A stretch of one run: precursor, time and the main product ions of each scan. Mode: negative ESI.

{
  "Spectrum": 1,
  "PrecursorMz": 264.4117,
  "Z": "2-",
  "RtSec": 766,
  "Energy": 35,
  "mz": [202.9473, 215.9369, 216.4377, 216.9361, 224.9420, 225.4425, 225.9414, 237.9318, 238.4326, 238.9310, 238.9478, 250.9227, 251.4223, 251.9213, 259.9271, 260.4269, 290.9214, 308.9324],
  "abundance": [22.8, 40.4, 54.0, 58.3, 91.1, 100.0, 80.7, 81.0, 91.4, 78.4, 44.5, 67.8, 69.9, 42.7, 24.1, 34.4, 76.9, 48.9]
}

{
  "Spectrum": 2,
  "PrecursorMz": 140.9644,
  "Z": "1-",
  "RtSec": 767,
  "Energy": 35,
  "mz": [63.9612, 74.9925],
  "abundance": [5.0, 100.0]
}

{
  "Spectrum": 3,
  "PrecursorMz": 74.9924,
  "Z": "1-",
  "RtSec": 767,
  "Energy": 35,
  "mz": [74.9925],
  "abundance": [100.0]
}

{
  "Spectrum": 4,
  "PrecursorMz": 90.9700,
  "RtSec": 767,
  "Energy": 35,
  "mz": [50.0024, 73.8825, 74.9895, 90.9701],
  "abundance": [3.0, 0.6, 7.3, 100.0]
}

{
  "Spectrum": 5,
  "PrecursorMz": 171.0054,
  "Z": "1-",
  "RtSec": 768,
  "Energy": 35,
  "mz": [78.9578, 96.9683, 171.0055],
  "abundance": [100.0, 6.8, 15.8]
}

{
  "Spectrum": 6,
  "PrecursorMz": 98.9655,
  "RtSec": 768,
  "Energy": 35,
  "mz": [57.0164, 57.9314, 63.0349, 89.0761],
  "abundance": [100.0, 98.5, 97.1, 93.2]
}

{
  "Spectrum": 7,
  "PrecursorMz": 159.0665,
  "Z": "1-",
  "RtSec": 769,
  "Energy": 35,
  "mz": [59.0126, 65.0133, 74.9925, 76.9900, 78.9176, 85.0282, 90.9701, 93.0526, 97.0283, 106.0399, 115.0388, 115.0753, 118.0396, 119.0478, 132.0556, 132.9833, 135.9816, 159.0666],
  "abundance": [7.8, 32.2, 65.1, 18.8, 100.0, 7.7, 8.4, 14.8, 9.8, 49.2, 17.3, 10.0, 16.4, 8.9, 35.0, 26.8, 24.9, 52.8]
}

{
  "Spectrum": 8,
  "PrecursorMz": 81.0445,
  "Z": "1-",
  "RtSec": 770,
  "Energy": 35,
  "mz": [62.9629, 64.0180, 65.0133, 78.9578, 81.0445],
  "abundance": [2.3, 5.6, 15.6, 27.0, 100.0]
}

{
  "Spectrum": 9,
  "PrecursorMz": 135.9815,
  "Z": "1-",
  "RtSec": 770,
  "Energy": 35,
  "mz": [63.9613, 78.9579, 85.0113, 91.0493, 96.0318, 109.0398, 118.0401, 135.9816],
  "abundance": [6.7, 12.1, 5.7, 13.3, 10.0, 7.0, 6.0, 100.0]
}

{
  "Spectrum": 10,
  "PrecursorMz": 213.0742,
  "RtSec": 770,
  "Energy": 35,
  "mz": [63.9612, 64.9690, 65.9684, 66.9648, 92.0492, 93.0527, 136.0427, 137.0463, 141.0005, 142.0040, 146.0964, 147.0997, 148.1123, 149.1154, 156.0115, 157.0151, 213.0779],
  "abundance": [9.9, 20.5, 1.2, 0.9, 3.7, 3.6, 2.9, 1.7, 3.0, 4.9, 0.7, 7.3, 1.5, 12.0, 1.5, 2.3, 100.0]
}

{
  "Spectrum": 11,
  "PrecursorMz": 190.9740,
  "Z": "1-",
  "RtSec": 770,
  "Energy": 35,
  "mz": [74.9926, 90.9701, 132.9832, 150.9583, 164.9385, 190.9741],
  "abundance": [0.7, 2.1, 2.4, 1.4, 4.8, 100.0]
}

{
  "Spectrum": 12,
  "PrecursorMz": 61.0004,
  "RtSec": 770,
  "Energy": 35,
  "mz": [60.9919],
  "abundance": [100.0]
}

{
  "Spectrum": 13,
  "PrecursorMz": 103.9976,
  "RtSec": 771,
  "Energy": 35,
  "mz": [50.2010, 59.5261, 60.0079, 67.1818, 68.0215, 70.3731, 102.1683],
  "abundance": [18.5, 23.0, 100.0, 19.8, 17.8, 22.8, 18.8]
}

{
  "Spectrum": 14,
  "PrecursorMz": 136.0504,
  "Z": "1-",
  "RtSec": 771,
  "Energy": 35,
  "mz": [69.9369, 76.9901, 78.9577, 91.0491, 109.0395, 133.9837, 136.0503],
  "abundance": [38.4, 34.7, 84.4, 78.8, 38.7, 40.0, 100.0]
}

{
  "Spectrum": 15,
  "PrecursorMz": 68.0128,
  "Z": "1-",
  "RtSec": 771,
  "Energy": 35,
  "mz": [50.0024, 62.7511, 63.7392, 68.0129],
  "abundance": [34.1, 1.3, 1.4, 100.0]
}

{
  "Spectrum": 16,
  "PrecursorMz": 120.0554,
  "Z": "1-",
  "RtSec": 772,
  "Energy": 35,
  "mz": [50.0602, 61.9870, 65.0133, 79.0289, 120.0555],
  "abundance": [2.0, 4.8, 2.1, 4.3, 100.0]
}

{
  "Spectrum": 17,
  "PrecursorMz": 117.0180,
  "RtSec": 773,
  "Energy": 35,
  "mz": [73.0282, 90.0084, 99.0075, 99.9245, 117.0181],
  "abundance": [100.0, 3.8, 8.9, 7.7, 19.8]
}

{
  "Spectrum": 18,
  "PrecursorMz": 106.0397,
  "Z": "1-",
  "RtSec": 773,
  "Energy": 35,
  "mz": [59.9953, 64.0180, 65.0132, 66.0576, 73.9622, 79.0287, 85.0626, 103.9190, 106.0398],
  "abundance": [0.9, 11.0, 13.4, 0.6, 0.5, 0.6, 0.5, 1.1, 100.0]
}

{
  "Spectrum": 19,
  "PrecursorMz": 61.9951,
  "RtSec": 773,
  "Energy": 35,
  "mz": [61.9871, 61.9951],
  "abundance": [100.0, 23.3]
}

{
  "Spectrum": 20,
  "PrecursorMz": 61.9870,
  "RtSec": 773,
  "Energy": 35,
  "mz": [61.9871, 61.9951],
  "abundance": [100.0, 22.7]
}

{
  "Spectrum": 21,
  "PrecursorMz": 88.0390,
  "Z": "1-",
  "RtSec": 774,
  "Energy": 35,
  "mz": [60.9622, 67.3710, 80.1764, 88.0391],
  "abundance": [6.3, 5.6, 6.4, 100.0]
}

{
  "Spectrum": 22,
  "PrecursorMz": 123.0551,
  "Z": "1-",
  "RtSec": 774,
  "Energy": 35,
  "mz": [58.0285, 64.0179, 65.0134, 78.9578, 81.0446, 82.0286, 123.0553],
  "abundance": [13.7, 7.8, 9.5, 21.0, 75.6, 27.3, 100.0]
}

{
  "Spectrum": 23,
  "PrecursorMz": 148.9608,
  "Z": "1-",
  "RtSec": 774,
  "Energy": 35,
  "mz": [74.9925, 148.9608],
  "abundance": [57.3, 100.0]
}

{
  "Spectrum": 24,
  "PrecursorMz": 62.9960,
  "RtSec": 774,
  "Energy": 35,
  "mz": [60.9919, 62.9961],
  "abundance": [0.5, 100.0]
}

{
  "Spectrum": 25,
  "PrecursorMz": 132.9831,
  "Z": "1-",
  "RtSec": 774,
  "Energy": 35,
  "mz": [65.0132, 74.9925, 89.0423, 91.0289, 93.0000, 106.0397, 132.9832],
  "abundance": [0.6, 8.1, 0.8, 0.6, 2.5, 1.1, 100.0]
}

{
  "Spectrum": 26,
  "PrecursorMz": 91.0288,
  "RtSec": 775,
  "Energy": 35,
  "mz": [50.0024, 74.9895, 91.0289],
  "abundance": [31.2, 69.1, 100.0]
}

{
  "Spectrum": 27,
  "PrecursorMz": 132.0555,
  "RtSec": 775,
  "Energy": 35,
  "mz": [67.0289, 71.0126, 74.9925, 81.0445, 88.0391, 91.0289, 105.0447, 114.0184, 115.0025, 132.0556],
  "abundance": [10.8, 15.7, 11.1, 4.3, 100.0, 14.2, 5.3, 6.5, 27.9, 17.2]
}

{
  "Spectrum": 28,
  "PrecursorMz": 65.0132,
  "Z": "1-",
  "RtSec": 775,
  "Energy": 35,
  "mz": [64.0037, 64.0054, 64.9691, 65.0133],
  "abundance": [0.5, 2.9, 1.3, 100.0]
}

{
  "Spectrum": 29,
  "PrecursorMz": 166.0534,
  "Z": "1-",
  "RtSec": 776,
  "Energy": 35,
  "mz": [74.9925, 79.9561, 80.9638, 122.0318, 166.0535],
  "abundance": [3.9, 47.7, 4.6, 3.9, 100.0]
}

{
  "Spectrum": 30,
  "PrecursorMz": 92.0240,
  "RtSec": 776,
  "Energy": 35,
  "mz": [50.0023, 59.9598, 65.0133, 87.8875, 88.0830, 92.0241],
  "abundance": [9.5, 3.7, 100.0, 4.1, 3.6, 89.9]
}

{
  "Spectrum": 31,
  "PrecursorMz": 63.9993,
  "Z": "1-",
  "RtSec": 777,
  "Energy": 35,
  "mz": [63.9612, 63.9913, 63.9994],
  "abundance": [3.6, 100.0, 25.6]
}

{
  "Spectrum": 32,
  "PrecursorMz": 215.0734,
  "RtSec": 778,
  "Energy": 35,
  "mz": [65.9570, 66.9648, 74.9925, 92.0493, 93.0526, 132.9829, 138.0385, 139.0418, 142.9962, 143.9996, 144.0080, 147.0998, 148.9608, 149.1154, 159.0108, 174.9403, 192.9511, 215.0735],
  "abundance": [10.6, 20.3, 1.7, 3.7, 3.5, 2.0, 2.2, 1.9, 4.3, 5.0, 5.5, 7.1, 14.7, 13.0, 2.1, 3.7, 2.3, 100.0]
}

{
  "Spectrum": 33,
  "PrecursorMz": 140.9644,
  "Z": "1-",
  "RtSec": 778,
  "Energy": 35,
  "mz": [63.9612, 74.9925],
  "abundance": [6.2, 100.0]
}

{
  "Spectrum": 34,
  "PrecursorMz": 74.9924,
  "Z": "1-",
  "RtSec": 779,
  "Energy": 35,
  "mz": [59.9661, 74.9925],
  "abundance": [0.5, 100.0]
}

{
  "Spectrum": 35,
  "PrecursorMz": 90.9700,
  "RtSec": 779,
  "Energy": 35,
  "mz": [50.0024, 59.9660, 64.9705, 74.9895, 79.9125, 90.9701],
  "abundance": [1.5, 0.9, 0.7, 9.6, 0.7, 100.0]
}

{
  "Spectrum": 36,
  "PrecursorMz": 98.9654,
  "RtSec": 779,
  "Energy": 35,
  "mz": [70.0596, 82.9529],
  "abundance": [68.3, 100.0]
}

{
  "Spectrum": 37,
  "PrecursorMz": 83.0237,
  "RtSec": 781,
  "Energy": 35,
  "mz": [72.9597, 73.0700, 83.0238],
  "abundance": [0.9, 1.2, 100.0]
}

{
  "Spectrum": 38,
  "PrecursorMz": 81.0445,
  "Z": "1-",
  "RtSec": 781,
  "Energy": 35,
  "mz": [64.0180, 65.0132, 78.9578, 81.0445],
  "abundance": [6.4, 18.2, 24.8, 100.0]
}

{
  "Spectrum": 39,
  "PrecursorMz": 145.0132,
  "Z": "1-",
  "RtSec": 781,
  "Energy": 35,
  "mz": [77.0133, 83.0489, 87.0331, 100.9246, 101.0230, 101.0595, 102.0547, 102.1418, 102.8489, 118.0398],
  "abundance": [13.8, 20.8, 11.9, 11.4, 30.3, 23.2, 10.9, 9.9, 11.5, 100.0]
}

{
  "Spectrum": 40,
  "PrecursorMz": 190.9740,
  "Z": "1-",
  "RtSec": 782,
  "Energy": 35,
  "mz": [74.9926, 90.9701, 132.9832, 150.9583, 164.9385, 190.9741],
  "abundance": [0.5, 1.9, 2.3, 1.4, 5.8, 100.0]
}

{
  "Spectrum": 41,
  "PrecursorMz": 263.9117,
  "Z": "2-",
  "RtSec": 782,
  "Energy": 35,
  "mz": [215.9366, 216.4375, 220.4902, 224.9422, 225.4425, 228.9268, 237.9203, 237.9324, 238.4327, 250.4118, 250.9089, 250.9225, 251.4229, 259.4282, 259.9269, 263.9113, 272.4177, 281.9182],
  "abundance": [57.0, 11.8, 15.9, 81.5, 37.9, 16.2, 14.5, 100.0, 37.9, 15.0, 26.2, 59.2, 26.8, 16.9, 40.6, 20.8, 12.4, 12.3]
}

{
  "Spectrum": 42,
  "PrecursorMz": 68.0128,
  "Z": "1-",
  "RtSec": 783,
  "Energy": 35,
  "mz": [50.0024, 65.9973, 68.0129],
  "abundance": [37.1, 2.3, 100.0]
}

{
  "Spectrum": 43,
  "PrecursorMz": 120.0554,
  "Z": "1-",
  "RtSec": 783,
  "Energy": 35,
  "mz": [61.9870, 65.0133, 66.9342, 79.0289, 85.0949, 120.0555],
  "abundance": [6.9, 4.0, 2.0, 2.8, 2.3, 100.0]
}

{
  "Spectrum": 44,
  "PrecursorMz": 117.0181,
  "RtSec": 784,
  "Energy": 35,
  "mz": [73.0282, 90.0084, 99.0075, 99.9245, 117.0181],
  "abundance": [100.0, 4.9, 9.0, 9.7, 19.9]
}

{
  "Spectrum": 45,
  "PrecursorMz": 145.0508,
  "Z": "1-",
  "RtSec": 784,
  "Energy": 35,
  "mz": [77.0131, 100.9248, 101.0231, 101.0597, 117.1138, 118.0398, 128.0345, 145.0510],
  "abundance": [11.6, 12.0, 36.5, 15.2, 7.2, 100.0, 10.1, 47.1]
}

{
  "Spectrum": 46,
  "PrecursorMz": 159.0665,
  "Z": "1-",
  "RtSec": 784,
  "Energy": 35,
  "mz": [61.9871, 65.0133, 74.9926, 76.9900, 78.9176, 90.9699, 92.9660, 93.0525, 97.0282, 97.0646, 106.0397, 115.0750, 118.0397, 119.0477, 132.0557, 132.9832, 135.9814, 159.0664],
  "abundance": [7.4, 22.2, 59.7, 14.9, 100.0, 4.9, 5.9, 15.5, 6.6, 6.5, 34.7, 7.6, 12.6, 5.5, 28.8, 24.7, 20.7, 36.1]
}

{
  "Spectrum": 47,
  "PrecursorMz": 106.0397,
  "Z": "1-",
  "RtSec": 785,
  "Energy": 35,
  "mz": [59.9953, 64.0180, 65.0133, 79.0289, 87.9241, 100.9821, 102.9221, 103.9190, 106.0398],
  "abundance": [2.2, 11.5, 14.5, 1.2, 0.9, 0.5, 0.7, 1.2, 100.0]
}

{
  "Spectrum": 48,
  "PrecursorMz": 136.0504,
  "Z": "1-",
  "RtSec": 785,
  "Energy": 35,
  "mz": [61.9375, 63.9612, 65.0134, 66.9409, 67.0289, 78.9577, 95.0240, 106.0397, 118.0397, 136.0505],
  "abundance": [25.2, 26.5, 53.8, 21.4, 28.5, 28.7, 29.9, 27.8, 32.3, 100.0]
}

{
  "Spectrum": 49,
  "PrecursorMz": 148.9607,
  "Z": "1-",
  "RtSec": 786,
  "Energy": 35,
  "mz": [74.9925, 148.9608],
  "abundance": [55.0, 100.0]
}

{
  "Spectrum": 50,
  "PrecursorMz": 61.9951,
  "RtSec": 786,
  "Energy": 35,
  "mz": [61.9871, 61.9951],
  "abundance": [100.0, 24.3]
}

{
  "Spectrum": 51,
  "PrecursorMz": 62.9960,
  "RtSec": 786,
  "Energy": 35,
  "mz": [60.9918, 62.9961],
  "abundance": [0.7, 100.0]
}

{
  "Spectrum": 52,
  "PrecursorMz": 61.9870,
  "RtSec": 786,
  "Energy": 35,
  "mz": [61.9871, 61.9951],
  "abundance": [100.0, 23.5]
}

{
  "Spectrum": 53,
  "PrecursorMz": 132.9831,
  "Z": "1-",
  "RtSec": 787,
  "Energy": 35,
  "mz": [74.9925, 91.0288, 93.0000, 132.9832],
  "abundance": [9.7, 0.6, 1.5, 100.0]
}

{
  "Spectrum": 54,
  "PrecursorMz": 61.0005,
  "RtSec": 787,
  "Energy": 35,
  "mz": [60.9919],
  "abundance": [100.0]
}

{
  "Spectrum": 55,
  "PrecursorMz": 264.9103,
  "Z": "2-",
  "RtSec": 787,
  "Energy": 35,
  "mz": [78.9577, 203.9458, 216.9359, 220.8990, 225.4431, 225.9413, 226.4416, 238.4326, 238.9313, 238.9476, 239.4314, 251.9202, 252.4210, 260.9266, 282.9143, 290.9220, 308.9324, 316.9013],
  "abundance": [17.7, 19.6, 57.8, 17.7, 31.6, 94.7, 19.1, 26.1, 82.2, 27.2, 21.9, 53.0, 21.8, 16.6, 18.0, 100.0, 50.5, 19.7]
}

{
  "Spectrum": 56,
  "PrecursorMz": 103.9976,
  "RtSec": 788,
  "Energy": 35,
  "mz": [57.5600, 59.8341, 60.0078, 68.2014, 75.9933, 80.1811, 86.3996],
  "abundance": [20.8, 21.7, 100.0, 19.8, 18.6, 21.0, 21.2]
}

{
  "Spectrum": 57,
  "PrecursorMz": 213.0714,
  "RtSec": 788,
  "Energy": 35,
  "mz": [63.9612, 64.9690, 65.9684, 66.9648, 92.0493, 93.0527, 136.0427, 137.0463, 141.0005, 142.0042, 146.0966, 147.0998, 148.1122, 149.1155, 156.0116, 157.0152],
  "abundance": [47.9, 100.0, 7.3, 3.6, 13.6, 15.7, 12.8, 7.6, 17.4, 21.5, 4.1, 33.8, 8.5, 58.4, 7.3, 10.5]
}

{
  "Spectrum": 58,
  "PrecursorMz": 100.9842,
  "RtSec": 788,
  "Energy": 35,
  "mz": [56.9946, 57.0333, 58.0287, 60.9918, 69.8775, 74.9926, 84.0921, 97.0212],
  "abundance": [24.6, 14.2, 17.5, 14.5, 8.7, 100.0, 11.4, 9.3]
}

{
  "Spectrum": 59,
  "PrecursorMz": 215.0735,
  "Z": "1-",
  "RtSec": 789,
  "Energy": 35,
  "mz": [65.9570, 66.9648, 74.9925, 92.0492, 93.0527, 132.9831, 138.0385, 142.9964, 143.9997, 144.0080, 147.0998, 148.9608, 149.1154, 158.0073, 159.0108, 174.9401, 192.9509, 215.0735],
  "abundance": [10.7, 24.1, 2.5, 2.7, 4.4, 2.8, 2.4, 3.4, 5.2, 4.3, 8.2, 15.0, 13.3, 1.9, 1.7, 3.7, 3.2, 100.0]
}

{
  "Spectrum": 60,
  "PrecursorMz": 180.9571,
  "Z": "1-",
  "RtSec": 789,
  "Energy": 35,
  "mz": [74.9925, 82.0397, 93.0332, 122.9839, 140.9645, 154.0399, 158.9752, 180.9572],
  "abundance": [100.0, 4.0, 14.7, 4.6, 41.8, 5.9, 13.9, 6.1]
}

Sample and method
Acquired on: Q Exactive
Run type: pooled QC
Method: HILIC negative mode DDA
Sample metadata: material: Marine particulate matter; chromatography: HILIC; SeQuant ZIC- pHILIC (150 x 2.1mm,5um)
Project: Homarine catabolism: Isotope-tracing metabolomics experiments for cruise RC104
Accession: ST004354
